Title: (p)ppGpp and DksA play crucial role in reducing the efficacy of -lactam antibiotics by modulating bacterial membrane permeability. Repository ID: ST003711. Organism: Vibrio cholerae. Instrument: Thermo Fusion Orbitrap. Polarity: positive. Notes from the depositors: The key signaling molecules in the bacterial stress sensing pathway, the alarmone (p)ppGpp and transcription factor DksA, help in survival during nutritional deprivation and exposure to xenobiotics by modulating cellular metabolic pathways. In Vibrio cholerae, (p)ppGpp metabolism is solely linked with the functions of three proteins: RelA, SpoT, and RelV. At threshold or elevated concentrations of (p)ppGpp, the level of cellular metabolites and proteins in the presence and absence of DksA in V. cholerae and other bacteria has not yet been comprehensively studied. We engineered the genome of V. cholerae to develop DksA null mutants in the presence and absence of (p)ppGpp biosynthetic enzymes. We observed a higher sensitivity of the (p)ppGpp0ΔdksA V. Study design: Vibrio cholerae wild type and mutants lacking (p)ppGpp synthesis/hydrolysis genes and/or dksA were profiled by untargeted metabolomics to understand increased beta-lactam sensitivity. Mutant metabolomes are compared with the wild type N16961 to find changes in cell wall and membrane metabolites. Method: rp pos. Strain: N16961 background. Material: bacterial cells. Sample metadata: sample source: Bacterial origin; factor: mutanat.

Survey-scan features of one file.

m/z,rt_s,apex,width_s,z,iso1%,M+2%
187.0965,89,3.9e3,25,-,-,-
159.0652,91,4.3e3,69,-,-,-
206.0666,91,3.2e3,19,-,-,-
275.1351,93,1.1e4,19,-,-,-
245.0769,93,9.0e3,14,-,-,-
173.1536,93,8.0e3,172,-,-,-
394.3471,93,4.9e3,103,-,-,-
307.0337,93,4.9e3,9,-,-,-
235.1540,93,4.9e3,55,-,-,-
237.1839,93,4.7e3,28,-,-,-
253.1799,93,4.0e3,25,-,-,-
205.0707,95,2.2e4,11,-,-,-
240.1078,95,1.3e4,9,-,-,-
187.0601,95,1.3e4,11,-,-,-
167.1067,95,1.3e4,83,-,-,-
147.0289,95,1.2e4,12,-,-,-
169.0356,95,1.0e4,11,-,-,-
193.0343,95,8.5e3,12,-,-,-
234.0973,95,8.2e3,69,-,-,-
261.0372,95,7.1e3,9,-,-,-
174.1277,95,4.9e3,35,-,-,-
383.1677,95,4.2e3,39,-,-,-
113.9638,95,3.9e3,28,-,-,-
150.1125,95,2.6e3,25,-,-,-
236.9982,97,1.4e4,14,-,-,-
139.0026,97,9.0e3,11,-,-,-
262.9979,97,9.0e3,11,-,-,-
437.0906,97,7.9e3,9,-,-,-
230.9902,97,6.6e3,9,-,-,-
181.0288,97,4.3e3,12,-,-,-
191.1794,97,4.0e3,28,-,-,-
617.1974,97,3.3e3,14,-,-,-
129.0183,98,2.2e4,14,-,-,-
205.1183,98,1.9e4,14,-,-,-
276.9868,98,1.7e4,14,-,-,-
175.0238,98,1.3e4,14,-,-,-
217.1678,98,1.0e4,19,-,-,-
291.9512,98,9.6e3,12,-,-,-
115.0390,98,6.9e3,67,-,-,-
157.0132,98,5.7e3,16,-,-,-
